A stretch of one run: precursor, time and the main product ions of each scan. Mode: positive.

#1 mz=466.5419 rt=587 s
423.3175 (999), 425.3388 (901), 464.3767 (777), 298.2676 (749), 242.2097 (721), 431.2869 (680), 437.3180 (666), 425.2936 (638), 464.3318 (638), 380.7925 (624), 441.3334 (624), 226.2143 (610), 264.1880 (583), 341.0435 (583), 424.3218 (583), 442.3438 (583), 244.2121 (541), 447.3646 (541), 270.2396 (513), 272.9589 (500), 391.3437 (486), 463.3293 (486)

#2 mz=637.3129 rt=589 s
559.2660 (999), 587.2688 (652), 619.2864 (627), 226.9510 (515), 560.2778 (429), 158.9647 (396), 430.9162 (305), 529.2549 (271), 473.2305 (250), 588.2519 (228), 549.2767 (225), 431.9144 (216), 589.2762 (213), 449.2488 (210), 593.3076 (207), 505.2141 (204), 634.0742 (204), 217.1204 (195), 343.1975 (186), 578.2808 (180), 135.1157 (177), 301.1355 (177), 433.9119 (177), 407.2254 (167), 210.0665 (158), 573.2488 (155), 284.2609 (152), 386.8956 (152)

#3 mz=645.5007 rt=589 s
158.9711 (999), 227.0205 (832), 228.1315 (832), 642.9461 (832), 218.1246 (763), 576.8906 (763), 401.2017 (735), 642.4113 (693), 183.0616 (680), 468.8256 (680), 643.9003 (666), 414.2551 (652), 592.8278 (638), 597.3822 (638), 642.4718 (638), 107.9621 (610), 226.9542 (610), 303.2253 (610), 345.1656 (596), 373.2605 (596), 460.8482 (583), 360.9016 (568), 429.3096 (568), 631.2256 (568), 216.0541 (555), 311.0000 (555), 306.8911 (541), 579.3121 (541)

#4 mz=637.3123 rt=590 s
559.2690 (999), 619.2869 (689), 226.9474 (452), 560.2691 (433), 430.9158 (259), 587.2646 (248), 620.2927 (234), 362.9187 (228), 634.1424 (221), 485.2310 (211), 473.2337 (202), 459.2154 (170), 561.2731 (157), 503.2362 (145), 501.2278 (136), 158.9560 (126), 550.2426 (126), 635.4136 (125), 477.2284 (123), 559.3704 (123), 431.9250 (116), 460.2177 (115), 504.2372 (115), 422.2580 (110), 109.0983 (101), 486.2394 (99), 220.9467 (98), 573.2314 (98)

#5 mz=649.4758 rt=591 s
647.4341 (999), 646.4958 (939), 193.0892 (529), 430.9191 (512), 185.1301 (469), 516.9544 (469), 645.4847 (469), 356.3293 (461), 226.9544 (435), 210.1327 (418), 404.2370 (418), 379.9036 (410), 514.8071 (393), 397.1968 (384), 583.8717 (384), 314.3362 (376), 419.3260 (376), 462.3231 (376), 478.2064 (376), 249.0665 (367), 219.0072 (350), 422.3393 (350), 631.4502 (350), 158.9660 (341), 411.2665 (341), 517.3708 (341), 646.5541 (333), 288.9105 (324)

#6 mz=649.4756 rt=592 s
226.9521 (999), 646.4858 (943), 447.8948 (601), 362.9246 (454), 646.4414 (447), 563.3596 (412), 338.1891 (398), 200.8854 (391), 207.0996 (370), 306.8993 (370), 442.8501 (363), 468.8550 (363), 647.4775 (356), 265.1754 (349), 425.2194 (349), 390.2299 (328), 540.2007 (328), 337.2678 (314), 564.2859 (314), 184.8950 (307), 393.1567 (307), 442.2890 (294), 593.3842 (294), 621.3869 (294), 459.2593 (286), 213.1032 (279), 532.1060 (279), 391.1977 (273)

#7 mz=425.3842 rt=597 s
205.1935 (999), 407.3649 (997), 207.1708 (823), 271.2403 (799), 329.2789 (697), 191.1750 (661), 206.1954 (527), 219.2083 (515), 109.0975 (495), 119.0825 (468), 163.1440 (457), 217.1934 (440), 243.2066 (412), 177.1591 (408), 135.1139 (395), 245.2231 (385), 269.2225 (359), 137.1312 (353), 229.1952 (353), 189.1626 (327), 95.0827 (323), 149.1324 (321), 203.1767 (321), 231.2080 (312), 285.2558 (312), 341.1994 (304), 175.1492 (295), 408.3694 (287)

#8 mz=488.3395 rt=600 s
485.3406 (999), 268.1427 (823), 210.1122 (670), 365.3206 (593), 451.1989 (582), 284.9117 (538), 148.9331 (527), 383.1571 (516), 428.7273 (516), 352.8944 (483), 444.7870 (483), 486.4075 (483), 216.9205 (461), 477.3399 (450), 276.1542 (439), 451.7825 (428), 447.2629 (417), 486.2874 (417), 319.2173 (384), 360.2539 (384), 483.7275 (384), 486.3526 (351)

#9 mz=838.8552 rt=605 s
226.9496 (999), 430.9163 (197), 158.9607 (152), 770.8348 (129), 566.8904 (113), 837.0710 (96), 661.4468 (94), 469.2558 (87), 562.8541 (87), 471.1548 (85), 638.4208 (85), 789.5038 (85), 701.3922 (84), 705.3882 (84), 701.3500 (82), 452.3456 (80), 797.5270 (80), 329.2523 (78), 467.5026 (78), 470.3689 (78), 797.4484 (78), 702.8488 (77), 222.0840 (75), 566.7328 (75), 591.3689 (75), 637.8778 (75), 703.8515 (75), 485.3663 (73)

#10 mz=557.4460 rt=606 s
221.0683 (999), 220.9381 (960), 554.8893 (921), 420.9094 (862), 164.1167 (823), 226.9457 (823), 186.9955 (803), 216.9328 (803), 472.3318 (803), 237.1262 (784), 187.0745 (764), 309.9095 (764), 384.8119 (764), 520.4456 (744), 555.5177 (725), 349.2678 (705), 352.7918 (705), 515.3905 (705), 233.1797 (686), 495.5320 (686), 555.3952 (666), 424.9022 (509)

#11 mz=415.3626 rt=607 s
413.2703 (999), 379.3410 (467), 397.3457 (309), 203.1379 (297), 123.1165 (258), 160.0876 (258), 399.3228 (258), 171.1152 (254), 384.2229 (247), 211.1471 (243), 145.0954 (235), 301.1359 (228), 360.2860 (228), 147.1136 (220), 163.1430 (220), 175.1105 (220), 157.1022 (212), 163.1081 (212), 202.1123 (212), 161.0914 (208), 173.1233 (201), 269.0701 (201), 412.6611 (201), 253.1959 (197), 177.1189 (193), 197.1317 (193), 226.1729 (193), 269.1831 (193)

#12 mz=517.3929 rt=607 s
515.3503 (999), 379.9197 (717), 506.8951 (692), 515.3933 (692), 301.8928 (641), 514.5373 (627), 515.4949 (602), 226.9429 (576), 450.7525 (576), 262.8606 (564), 310.8355 (551), 175.9500 (525), 447.8920 (512), 246.9231 (487), 401.7885 (487), 475.3050 (474), 480.5436 (474), 243.9373 (448), 514.3567 (448)

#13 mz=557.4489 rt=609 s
216.9185 (999), 147.0813 (740), 555.3446 (740), 437.3401 (728), 380.2501 (666), 273.1702 (654), 269.1487 (580), 313.2019 (568), 465.2907 (555), 167.0572 (531), 454.3731 (531), 218.9077 (518), 555.7626 (506), 457.0840 (494), 226.9452 (481), 227.1590 (469), 554.3605 (469), 137.0874 (457), 482.3866 (457), 489.3228 (457), 553.8866 (457), 475.2006 (444), 555.8235 (444), 555.9315 (444), 491.9548 (432), 554.4355 (432)

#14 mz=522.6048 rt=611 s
271.3160 (999), 482.3591 (704), 519.5691 (666), 199.0758 (641), 241.0530 (627), 520.4290 (589), 315.3075 (576), 353.3351 (576), 518.8525 (576), 520.5790 (576), 226.9454 (563), 320.8575 (563), 181.0232 (551), 357.2994 (551), 235.1287 (538), 131.1587 (525), 183.1019 (525), 383.1695 (512), 489.3568 (512), 271.1337 (500), 362.1958 (500), 390.8518 (487), 354.3446 (461), 388.8442 (461), 519.0475 (448), 184.8868 (397)

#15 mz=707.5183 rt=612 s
158.9610 (999), 705.4722 (830), 395.3149 (791), 321.2018 (778), 447.8911 (713), 466.5275 (713), 566.8900 (713), 227.9510 (700), 258.0291 (700), 309.2368 (700), 317.1622 (700), 337.1001 (675), 430.9027 (662), 259.2487 (636), 409.3153 (623), 494.5834 (623), 318.0419 (610), 320.1788 (610), 472.3616 (597), 641.0899 (597), 619.4244 (584), 254.0512 (571), 263.1894 (571), 495.5625 (571), 582.3483 (571), 267.1110 (545), 309.1563 (545), 428.1307 (545)

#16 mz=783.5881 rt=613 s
393.2952 (999), 413.2640 (658), 394.2979 (211), 414.2668 (147), 301.1401 (84), 395.3069 (81), 281.1704 (49), 226.9511 (39), 779.5690 (33), 473.3083 (31), 434.3170 (31), 781.5034 (30)

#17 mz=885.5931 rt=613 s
494.5631 (999), 495.2972 (991), 413.2643 (453), 496.2993 (352), 495.5692 (306), 496.5714 (90), 497.2990 (60), 414.2680 (54), 301.1409 (50), 493.5568 (40), 882.5920 (38), 226.9472 (32), 513.3082 (32), 883.4067 (31)

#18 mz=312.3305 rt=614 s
228.1524 (999), 237.1504 (999), 109.0983 (887), 221.0798 (887), 116.1097 (854), 256.2736 (854), 243.9323 (838), 102.0909 (822), 114.1236 (709), 139.1055 (709), 157.0969 (693), 201.1989 (677), 264.8646 (661), 280.3046 (613), 236.2440 (596), 268.2963 (596)

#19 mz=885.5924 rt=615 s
494.5642 (999), 495.5656 (498), 495.2990 (332), 413.2651 (169), 496.3033 (151), 226.9478 (91), 496.5765 (82), 414.2622 (57), 881.5748 (46), 536.3226 (43), 454.3871 (36), 341.9373 (35), 200.9561 (33), 498.3873 (32), 158.9635 (32), 413.3438 (30)

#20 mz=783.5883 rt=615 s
393.2938 (999), 413.2647 (547), 394.2987 (233), 414.2658 (220), 226.9555 (189), 158.9635 (145), 498.9070 (138), 391.3398 (114), 589.5220 (107), 415.2654 (105), 344.7957 (99), 389.8411 (94), 432.2713 (94), 639.6643 (94), 434.3304 (92), 424.8997 (90), 275.1039 (88), 362.9286 (88), 451.3824 (88), 780.4995 (86), 443.8437 (84), 651.8690 (84), 545.3140 (81), 198.9550 (77), 242.9168 (75), 493.2433 (75), 779.5867 (75), 379.9153 (73)

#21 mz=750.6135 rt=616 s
413.2654 (999), 414.2673 (212), 709.3814 (199), 711.3740 (101), 301.1410 (87), 712.3842 (62), 710.3859 (58), 454.2840 (55), 415.2708 (43), 413.3169 (33)

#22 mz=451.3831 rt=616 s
413.2619 (999), 338.3454 (163), 414.2648 (154), 292.9272 (118), 158.9663 (111), 261.0211 (107), 300.0695 (98), 436.4119 (96), 417.0759 (92), 259.0536 (83), 329.1847 (79), 449.3610 (79), 448.3727 (66), 444.0298 (64)

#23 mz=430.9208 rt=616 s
226.9506 (999), 109.0993 (260), 360.3197 (217), 339.3371 (173), 227.9501 (139), 361.3286 (128), 428.2261 (108), 267.2642 (102), 127.1110 (99), 362.9316 (94), 393.3698 (94), 384.3242 (91), 393.3015 (89), 429.2564 (89), 90.9754 (84), 311.2982 (81), 362.3229 (73), 391.2106 (73), 392.2868 (70), 110.1091 (68), 393.4143 (68), 178.9886 (66), 302.1625 (60), 359.1987 (58), 429.2896 (57), 429.3723 (57), 158.9639 (42)

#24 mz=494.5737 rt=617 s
360.3218 (999), 270.3152 (533), 226.9490 (347), 158.9626 (328), 242.2837 (321), 362.9161 (321), 450.3591 (190), 362.3287 (186), 477.3861 (186), 492.3381 (186), 484.5521 (183), 384.2771 (179), 356.9010 (175), 414.8024 (175), 175.0560 (168), 361.3377 (168), 366.0587 (168), 430.9128 (160), 345.2028 (157), 363.7812 (157), 342.1660 (153), 491.4287 (149), 109.0964 (145), 207.1745 (145), 220.9351 (145), 317.2830 (145), 412.8386 (145), 451.7772 (134)

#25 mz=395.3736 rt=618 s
393.2983 (999), 338.3448 (537), 143.0840 (453), 159.1157 (409), 147.1138 (404), 131.0821 (386), 393.2155 (386), 199.1462 (342), 145.1011 (333), 135.1166 (298), 158.9637 (253), 375.2745 (244), 119.0862 (240), 242.1948 (240), 329.3140 (240), 203.1037 (235), 176.1479 (231), 255.2076 (231), 97.1047 (227), 123.1141 (227), 172.0302 (227), 322.1552 (227), 133.1012 (222), 105.0780 (218), 161.1328 (213), 173.1179 (213), 252.9106 (209), 329.2422 (209)

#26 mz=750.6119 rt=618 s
413.2654 (999), 709.3822 (408), 414.2680 (284), 711.3758 (254), 710.3864 (222), 301.1395 (210), 712.3777 (139), 415.2719 (71), 415.3564 (65), 693.3361 (60), 454.2972 (55), 709.5934 (52), 226.9516 (48), 360.3148 (48), 377.2860 (46), 337.1844 (45), 362.8896 (45), 320.8668 (44), 413.4495 (44), 360.3612 (42), 412.2565 (42), 615.3399 (42), 616.7973 (41), 411.4809 (39), 455.2802 (38), 710.9036 (38), 190.9189 (37), 198.9553 (37)

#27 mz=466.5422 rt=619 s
242.2854 (999), 463.3131 (728), 451.3562 (513), 376.2771 (504), 158.9611 (476), 445.2834 (476), 224.1387 (448), 420.2927 (448), 422.2864 (448), 433.2404 (448), 130.1554 (430), 464.2469 (430), 464.5171 (430), 270.3084 (411), 427.3034 (411), 352.8849 (401), 450.4348 (383), 464.4075 (308), 463.4150 (252), 242.2371 (224)

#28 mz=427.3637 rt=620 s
226.9499 (999), 158.9639 (601), 360.3191 (483), 311.2905 (382), 147.1173 (349), 393.3470 (329), 409.3496 (317), 229.1639 (280), 177.1229 (268), 133.0989 (244), 173.1362 (227), 352.2723 (215), 91.0474 (207), 171.1125 (207), 176.9758 (207), 189.1272 (207), 425.4881 (203), 185.1303 (199), 315.3043 (195), 105.0658 (187), 395.0700 (187), 294.9437 (183), 424.2686 (183), 194.9914 (179), 107.0829 (175), 149.0939 (175), 361.3305 (175), 361.8401 (175)

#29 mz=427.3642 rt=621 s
226.9484 (999), 409.3517 (196), 360.3212 (192), 195.9068 (189), 285.2585 (189), 157.1001 (186), 362.3247 (179), 424.4857 (179), 317.6553 (169), 407.3809 (166), 128.9954 (159), 342.2211 (159), 410.3551 (156), 260.2400 (153), 160.0798 (149), 219.1370 (149), 267.3128 (149), 219.1694 (146), 425.4931 (146), 199.1433 (143), 153.1407 (139), 174.1354 (139), 253.1860 (139), 361.3248 (139), 158.9586 (136), 227.1795 (136), 294.9375 (136), 349.2825 (136)

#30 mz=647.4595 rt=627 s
335.1785 (999), 242.9194 (557), 391.2008 (527), 226.9473 (509), 306.8920 (496), 645.4949 (412), 253.0745 (393), 442.8679 (387), 243.9408 (381), 611.9293 (351), 645.4196 (339), 430.9059 (333), 158.9610 (327), 337.2309 (309), 311.2516 (303), 571.0239 (303), 611.4142 (303), 260.8883 (291), 416.3226 (285), 446.8728 (285), 499.7752 (278), 612.2610 (278), 308.1066 (272), 353.2544 (272), 589.3904 (272), 263.1242 (266), 312.8905 (266), 451.3297 (266)

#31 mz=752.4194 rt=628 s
709.3762 (999), 710.3778 (707), 711.3768 (588), 413.2625 (558), 414.2696 (391), 712.3807 (314), 693.3419 (189), 226.9465 (171), 388.8585 (171), 301.1375 (169), 685.4390 (141), 415.2674 (133), 158.9632 (131), 362.9319 (131), 189.0151 (125), 107.9680 (119), 333.0697 (115), 703.4041 (111), 128.9498 (105), 333.1060 (105), 308.1136 (103), 414.3877 (99), 434.2757 (99), 533.0701 (99), 544.8668 (97), 620.2605 (97), 352.9066 (93), 174.1455 (91)

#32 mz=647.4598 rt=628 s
335.1847 (999), 391.2098 (550), 226.9494 (465), 311.2650 (386), 645.4899 (367), 312.2707 (312), 377.2851 (258), 645.4378 (254), 158.9650 (234), 392.2060 (230), 217.0261 (222), 257.0768 (219), 447.4145 (219), 534.8319 (207), 228.9645 (203), 388.8302 (203), 278.8964 (195), 538.8163 (195), 602.9543 (195), 320.2423 (187), 577.3090 (183), 311.2440 (180), 611.3768 (180), 137.0542 (176), 227.9537 (168), 447.8820 (168), 613.3502 (168), 306.8997 (164)

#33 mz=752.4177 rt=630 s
709.3833 (999), 711.3811 (549), 413.2658 (410), 710.3874 (409), 414.2711 (191), 226.9498 (178), 712.3903 (166), 189.0173 (111), 695.3566 (99), 325.1823 (98), 685.4310 (95), 749.5210 (84), 752.4222 (81), 441.3252 (80), 343.2948 (77), 540.3409 (75), 243.9273 (74), 311.1664 (74), 352.8043 (71), 653.3259 (71), 158.9679 (70), 292.1927 (70), 685.3642 (70), 750.4095 (68), 350.2369 (67), 509.3328 (67), 479.2714 (65), 521.3016 (65)

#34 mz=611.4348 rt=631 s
611.4261 (999), 277.1836 (698), 609.3336 (536), 609.4283 (536), 442.8698 (516), 608.4695 (470), 578.3525 (423), 418.1228 (409), 430.9175 (402), 276.1584 (382), 288.9189 (382), 106.9496 (369), 271.0762 (369), 569.3966 (362), 200.9460 (355), 362.9216 (349), 234.2579 (342), 336.9312 (342), 300.2430 (335), 275.2342 (329), 310.3070 (329), 360.3176 (322), 238.9175 (315), 415.0475 (315), 520.5933 (315), 392.1023 (302), 540.7684 (302), 431.8973 (295)

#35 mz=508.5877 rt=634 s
226.9493 (999), 257.3041 (878), 270.3120 (677), 374.8815 (653), 441.3027 (621), 506.5708 (612), 106.9635 (435), 452.3763 (427), 263.1219 (419), 284.2812 (419), 385.2064 (419), 465.9687 (411), 299.3560 (403), 158.9637 (395), 304.8953 (395), 445.3594 (395), 243.9451 (387), 328.2354 (371), 451.3567 (363), 430.8165 (355), 460.7929 (355), 254.2737 (346), 505.3443 (346), 227.0057 (338), 414.7782 (338), 489.8153 (338), 253.1418 (330), 465.0024 (330)

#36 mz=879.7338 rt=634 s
451.3515 (999), 470.3719 (320), 452.3579 (318), 494.5630 (253), 469.3604 (210), 226.9473 (186), 492.3834 (112), 90.9734 (108), 200.9469 (105), 242.9265 (105), 453.4099 (105), 296.9434 (98), 485.3544 (96), 773.7137 (96), 745.7737 (94), 243.1282 (92), 218.9604 (90), 310.8847 (90), 158.9621 (87), 369.8845 (87), 453.3275 (83), 838.8361 (83), 227.9603 (81), 419.2532 (81), 453.3581 (81), 567.9194 (81), 301.1875 (80), 447.4073 (80)

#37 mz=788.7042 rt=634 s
360.3215 (999), 226.9516 (302), 361.3246 (106), 456.8791 (93), 158.9672 (87), 262.1896 (80), 353.2256 (77), 362.3200 (77), 362.9141 (77), 184.8867 (75), 403.3297 (75), 608.4080 (75), 653.4208 (75), 159.9590 (74), 242.8986 (74), 320.8776 (73), 176.9467 (71), 452.3442 (71), 485.2886 (71), 754.5068 (71), 451.3606 (70), 447.8958 (68), 639.4136 (68), 294.9472 (67), 442.9097 (67), 785.5065 (67), 243.9453 (65), 353.3566 (65)

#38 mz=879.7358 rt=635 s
451.3519 (999), 452.3582 (292), 469.3628 (237), 470.3611 (127), 453.3589 (102), 494.5735 (58), 492.3795 (55), 493.3830 (51), 226.9469 (30)

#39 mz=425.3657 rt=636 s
425.3604 (999), 393.3522 (102), 109.0990 (86), 411.3596 (84), 131.0883 (68), 161.1266 (59), 225.1684 (58), 175.1148 (57), 147.1199 (56), 207.1719 (55), 191.1393 (54), 351.2935 (53), 423.7692 (53), 183.1272 (51), 213.1621 (51), 158.1043 (50), 291.1587 (50), 121.1019 (49), 243.9422 (49), 145.0961 (48), 215.1485 (48), 397.4359 (48), 135.1137 (46), 137.0944 (46), 216.1423 (46), 423.2119 (46), 254.2835 (44), 255.9016 (43)

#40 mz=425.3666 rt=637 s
425.3605 (999), 226.9510 (21), 109.0999 (18), 411.3595 (17), 239.1794 (16), 158.9634 (14), 360.3293 (12), 171.1391 (10), 362.9249 (10), 312.8326 (10), 331.2979 (10), 423.3164 (10), 131.0795 (10), 133.0971 (9), 189.1279 (9), 173.1001 (9), 177.1697 (9), 177.0876 (9), 353.3253 (9), 361.3190 (8), 145.1017 (8), 393.3532 (8), 405.3481 (8), 185.1418 (8), 203.1412 (8), 229.2641 (8), 310.8327 (8), 399.2600 (8)

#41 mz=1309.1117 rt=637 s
451.3553 (999), 879.7193 (547), 452.3584 (318), 469.3678 (309), 880.7197 (290), 470.3736 (242), 158.9657 (155), 882.7409 (117), 881.7297 (111), 492.3778 (106), 493.3801 (97), 805.6970 (87), 788.7700 (84), 952.2075 (84), 1094.7756 (84), 451.1170 (82), 554.8160 (82), 469.3015 (78), 451.8190 (76), 1241.6824 (76), 304.1178 (75), 879.2873 (73), 625.1070 (71), 1233.6787 (71), 997.2255 (70), 498.8889 (68), 542.4431 (68), 566.8879 (68)

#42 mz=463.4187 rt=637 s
463.4138 (999), 226.9543 (541), 460.2860 (284), 239.1788 (206), 242.2908 (202), 240.2666 (197), 419.3238 (197), 461.3611 (197), 158.9614 (188), 281.9745 (188), 375.3259 (188), 424.1716 (188), 158.8965 (183), 362.9098 (183), 377.8713 (179), 442.8231 (165), 415.2376 (160), 422.2880 (160)

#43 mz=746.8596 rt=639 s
709.3798 (999), 746.8495 (287), 710.3887 (250), 430.9132 (210), 711.3811 (206), 720.7943 (139), 301.2191 (106), 340.2328 (106), 405.3317 (106), 509.3724 (106), 744.8244 (106), 226.9531 (104), 693.3817 (104), 621.8312 (102), 709.4677 (102), 743.4882 (102), 380.2464 (100), 414.8438 (98), 253.0663 (94), 471.1569 (94), 693.3430 (94), 158.9640 (92), 200.9540 (92), 433.2748 (92), 711.6414 (92), 107.9644 (90), 647.4221 (90), 716.4510 (90)

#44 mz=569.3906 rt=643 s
362.9230 (999), 226.9480 (798), 430.9150 (658), 158.9645 (412), 294.9366 (346), 363.9329 (267), 526.3193 (250), 270.3052 (245), 369.8727 (245), 566.2458 (237), 254.2830 (228), 268.1400 (224), 534.3359 (224), 567.6306 (224), 175.1138 (219), 177.1107 (206), 360.3082 (197), 366.9807 (197), 489.2953 (197), 135.0509 (193), 171.1358 (193), 155.0481 (188), 90.9771 (184), 465.2398 (180), 465.5216 (175), 426.3906 (167), 550.4951 (167), 304.1930 (162)

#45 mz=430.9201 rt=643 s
226.9496 (999), 429.3700 (888), 158.9646 (150), 411.3560 (146), 227.9547 (125), 320.8595 (114), 120.0394 (92), 261.2588 (87), 243.1776 (86), 270.9503 (86), 235.2408 (84), 398.3364 (81), 135.1157 (80), 294.9369 (78), 189.1272 (77), 187.1043 (72), 231.1658 (72), 285.2617 (72), 312.3036 (72), 94.0632 (69), 182.8946 (69), 429.2971 (68), 174.1354 (57), 360.3271 (54), 393.3310 (54), 429.3290 (54), 383.3488 (53), 428.2297 (53)

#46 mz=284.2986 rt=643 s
154.9465 (999), 230.8795 (841), 243.1249 (841), 145.1011 (771), 216.9297 (771), 203.9980 (754), 218.0746 (719), 268.3030 (613)

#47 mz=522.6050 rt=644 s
270.3097 (999), 520.5823 (769), 388.8473 (722), 184.8886 (674), 519.3492 (650), 144.9163 (484), 175.1478 (404), 520.3867 (396), 206.1040 (389), 269.3207 (389), 487.7943 (389), 519.4142 (389), 216.9177 (373), 253.8764 (365), 425.4205 (365), 222.1848 (357), 312.9365 (349), 452.4726 (349), 463.3119 (349), 320.8583 (341), 479.1857 (341), 482.3541 (341), 519.8407 (341), 270.2721 (333), 442.2554 (333), 447.2589 (333), 520.4353 (333), 156.9870 (325)

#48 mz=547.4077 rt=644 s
305.1371 (999), 193.0102 (437), 545.4157 (433), 306.1420 (320), 323.1448 (271), 545.3622 (178), 324.1465 (140), 127.0315 (115), 545.5458 (110), 211.0244 (106), 544.5215 (106), 409.1617 (104), 445.2827 (104), 183.1151 (102), 389.2239 (102), 94.9667 (100), 190.9900 (100), 438.7631 (98), 256.2542 (95), 271.9697 (95), 366.1721 (93), 182.8863 (89), 307.1430 (89), 324.2083 (89), 448.8599 (89), 465.2718 (89), 226.9392 (87), 438.3504 (87)

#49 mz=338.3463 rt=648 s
321.3170 (999), 97.1019 (544), 112.1187 (526), 135.1154 (526), 191.1825 (517), 123.1094 (500), 322.3164 (500), 177.0309 (473), 136.1144 (464), 132.9815 (455), 143.1224 (419), 125.0939 (401), 150.1282 (401), 142.1217 (392), 254.2528 (392), 93.0657 (374), 95.0831 (374), 201.9814 (374), 226.2155 (374), 303.3563 (374), 181.1649 (366), 184.1670 (366), 193.1968 (366), 269.2663 (366), 321.1691 (366), 177.1713 (357), 303.2955 (357), 125.1273 (348)

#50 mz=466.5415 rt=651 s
226.9541 (999), 464.4133 (884), 158.9645 (634), 235.1291 (596), 392.3058 (596), 463.3560 (586), 214.2586 (548), 288.9246 (548), 307.8458 (509), 463.3003 (500), 225.2339 (480), 464.4827 (451), 238.2126 (442), 270.2401 (442), 427.3530 (423), 464.5178 (413), 415.1392 (384), 460.7120 (384), 433.4316 (375), 264.8910 (365), 264.9331 (365), 426.3171 (365), 227.9515 (355), 340.1700 (346), 463.4144 (317)

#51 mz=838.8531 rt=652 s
226.9511 (999), 566.8878 (368), 702.8594 (337), 294.9360 (202), 421.3378 (166), 770.8612 (164), 362.9192 (159), 498.9091 (152), 836.5839 (120), 634.8710 (111), 227.9532 (109), 578.3397 (107), 441.2938 (103), 604.3538 (103), 550.7891 (102), 430.9039 (96), 503.2708 (95), 593.2733 (95), 570.8063 (93), 623.5676 (91), 771.2620 (89), 431.2994 (87), 834.5458 (86), 511.2232 (84), 764.2964 (82), 838.8466 (82), 571.4009 (80), 703.8675 (80)

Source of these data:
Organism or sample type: Cyanobacteria
Acquired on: maXis
Preparation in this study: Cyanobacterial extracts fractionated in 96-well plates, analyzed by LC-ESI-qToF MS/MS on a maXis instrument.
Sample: method: LC-ESI-qToF MS/MS, maXis
Title: Cyanobacteria
